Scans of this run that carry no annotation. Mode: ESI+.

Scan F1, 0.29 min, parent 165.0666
strong (>30%): 148.038 150.041 165.067
medium (5-30%): 94.010 96.023 108.014 121.024 123.041 133.013 149.042
weak (<5%): 109.022 151.042

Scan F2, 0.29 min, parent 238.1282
strong (>30%): 151.052 178.102
medium (5-30%): 105.041 133.040 135.019 135.056 136.027 152.056 161.037 163.077
weak (<5%): 179.105

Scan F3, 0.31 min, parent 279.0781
strong (>30%): 108.016 124.061 155.988 204.025
medium (5-30%): 92.019 95.031 122.045 125.063 186.013 213.096 279.078

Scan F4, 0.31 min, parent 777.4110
strong (>30%): 178.102
medium (5-30%): 150.067 179.105 282.122 391.252 419.248 459.208 582.316 600.328 777.409
weak (<5%): 319.191 373.205 391.217 460.210

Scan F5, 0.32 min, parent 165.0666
strong (>30%): 105.042 148.037 150.041 165.067
medium (5-30%): 77.009 79.021 84.929 103.025 106.043 108.015 121.024 123.039 133.013
weak (<5%): 134.023 151.042

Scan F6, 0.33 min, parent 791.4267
strong (>30%): 150.068 164.085 178.102 373.204 377.236 405.231 419.247 582.316
medium (5-30%): 165.088 210.095 306.159 374.207 378.239 387.185 388.188 391.252 392.257 406.236 420.251 583.318 584.319 596.333 597.333 791.423

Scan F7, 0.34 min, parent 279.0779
strong (>30%): 105.042 108.016 124.061 155.989 204.025
medium (5-30%): 92.019 106.046 122.045 186.014 213.097 277.157 279.077
weak (<5%): 95.031 109.020 125.065 205.029

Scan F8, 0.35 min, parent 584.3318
strong (>30%): 148.089
medium (5-30%): 134.071 149.092 150.068 194.098 196.078 210.094 347.224 361.240 362.244 375.220 389.236 407.249 584.328
weak (<5%): 290.161 390.241 558.015

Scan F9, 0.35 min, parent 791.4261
strong (>30%): 150.068 178.102 359.188 377.236 405.232 582.317
medium (5-30%): 164.085 179.106 210.095 306.158 360.192 373.205 378.239 387.184 388.187 406.235 583.320 791.426
weak (<5%): 151.071 419.248 584.321

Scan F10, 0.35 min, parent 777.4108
strong (>30%): 150.068 164.085 178.102 292.140 359.189 363.220 387.184 391.216 568.301
medium (5-30%): 151.071 165.092 179.107 210.096 314.081 336.065 360.191 364.224 388.187 392.220 393.214 419.251 420.245 459.205 540.305 569.303 570.309 582.314 777.411

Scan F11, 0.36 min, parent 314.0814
strong (>30%): 286.085 314.081
medium (5-30%): 259.072 287.088
weak (<5%): 258.088 271.060 272.067 285.075 299.057

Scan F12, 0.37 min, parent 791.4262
strong (>30%): 150.068 178.102 359.188 377.236 405.232 582.316
medium (5-30%): 164.085 179.106 210.095 306.159 360.191 373.204 374.207 378.239 387.184 388.188 406.235 554.321 583.320
weak (<5%): 407.239 584.321 791.425

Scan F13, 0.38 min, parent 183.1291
strong (>30%): 72.047
medium (5-30%): 71.898 72.905 73.048 91.024 97.939 113.937 118.915 131.949

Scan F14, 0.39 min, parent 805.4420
strong (>30%): 178.102 373.204 391.252 419.248 596.333
medium (5-30%): 150.068 179.106 210.095 320.175 374.207 387.184 388.187 392.255 420.252 597.335 805.442
weak (<5%): 421.255 598.338

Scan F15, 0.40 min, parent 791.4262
strong (>30%): 150.068 164.085 178.102 373.204 377.235 405.232 582.317
medium (5-30%): 210.095 306.158 307.162 359.189 360.191 374.207 378.239 387.185 388.188 406.235 473.224 554.322 583.320 791.430
weak (<5%): 151.070 179.105 407.240 584.324

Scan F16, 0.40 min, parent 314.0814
strong (>30%): 286.085 314.081
medium (5-30%): 285.076 287.089
weak (<5%): 258.088 259.072 271.061 272.067 299.058

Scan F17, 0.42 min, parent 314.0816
strong (>30%): 286.085 314.082
medium (5-30%): 287.087
weak (<5%): 257.059 258.086 259.073 271.062 272.068 285.074 299.058

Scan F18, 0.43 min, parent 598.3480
strong (>30%): 148.089
medium (5-30%): 128.081 149.093 150.068 156.080 186.130 194.099 210.094 361.240 362.244 389.236 390.239 598.348
weak (<5%): 134.071 290.162

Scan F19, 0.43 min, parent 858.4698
strong (>30%): 178.102 419.248 858.468
medium (5-30%): 179.105 224.111 391.252 392.256 420.252 566.321

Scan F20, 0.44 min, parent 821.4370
strong (>30%): 150.068 178.102 179.050 346.192 407.248 419.249 435.245 551.274 821.439
medium (5-30%): 121.038 151.069 161.039 163.052 164.085 179.106 240.107 275.120 373.205 374.195 387.184 389.199 391.252 408.250 436.247 523.279 552.275 622.307 819.456

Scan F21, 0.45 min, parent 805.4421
strong (>30%): 150.068 178.102 373.204 391.252 419.248 596.332
medium (5-30%): 179.105 210.095 224.111 320.176 374.207 387.184 388.187 392.256 420.251 597.335 805.441
weak (<5%): 164.085 405.232 421.254

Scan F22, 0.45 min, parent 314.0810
strong (>30%): 286.085 314.081
medium (5-30%): 259.073 285.076 287.087
weak (<5%): 258.086 271.060 285.056 299.057

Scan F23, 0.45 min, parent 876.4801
strong (>30%): 164.086 178.102 325.166 377.236 405.232 502.288 649.360 650.363 858.471
medium (5-30%): 210.095 245.113 263.124 289.142 306.159 307.154 378.239 426.232 458.260 474.290 475.295 503.291 552.304 621.363 623.345 624.346 859.473 874.468 876.479

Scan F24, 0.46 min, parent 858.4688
strong (>30%): 178.102 858.469
medium (5-30%): 100.085 120.055 179.051 179.104 224.112 391.252 419.248 420.251 566.326 622.023
weak (<5%): 180.108 392.269

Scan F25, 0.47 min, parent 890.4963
strong (>30%): 178.102 391.252 419.248 663.376 664.379
medium (5-30%): 179.106 210.095 224.112 307.154 320.177 325.166 327.162 392.256 420.252 440.250 538.326 566.321 567.325 637.359 638.365 665.382 681.389 872.485 873.489 890.494
weak (<5%): 414.233 874.488

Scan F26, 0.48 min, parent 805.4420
strong (>30%): 150.069 178.102 373.205 391.253 419.249 596.333
medium (5-30%): 164.084 179.106 210.096 238.129 320.173 374.207 377.237 387.185 388.186 392.256 405.233 420.253 568.298 597.334 805.443
weak (<5%): 306.162 393.253 406.235 421.252 501.255

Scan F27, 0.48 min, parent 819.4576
strong (>30%): 178.102 391.252 405.232 419.249 582.316 819.459
medium (5-30%): 150.068 179.105 196.078 224.112 238.129 239.131 320.176 359.188 360.192 377.236 392.257 401.199 406.236 415.219 420.251 554.322 583.319
weak (<5%): 378.240 584.324

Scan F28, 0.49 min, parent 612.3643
strong (>30%): 134.071 148.088 238.128 347.223 375.220
medium (5-30%): 149.092 150.068 165.033 194.098 196.078 276.146 348.227 376.223 612.362
weak (<5%): 135.075 239.131

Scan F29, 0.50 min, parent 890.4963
strong (>30%): 178.102 391.252 419.248 663.376 664.379
medium (5-30%): 179.105 210.095 224.111 307.154 320.175 325.166 327.160 392.254 420.253 440.250 538.327 566.321 567.324 637.361 638.365 665.381 872.484 873.490 890.497
weak (<5%): 414.232 681.389

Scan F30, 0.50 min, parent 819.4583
strong (>30%): 178.102 391.252 405.232 419.248 582.316 819.457
medium (5-30%): 150.069 164.085 179.107 196.078 224.112 238.128 239.131 306.158 320.174 359.189 360.194 373.206 377.236 392.256 401.200 406.235 415.216 420.249 554.321 583.320 584.320
weak (<5%): 378.238

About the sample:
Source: Moorena bouillonii
Acquired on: impact HD
Latitude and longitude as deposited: 13.44 N, 144.64 E
Shrimp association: shrimp
Setting: Guam
Material: cyanobacterial biomass
Extract: dichloromethane-methanol (2:1)
Study: Moorena bouillonii extracts
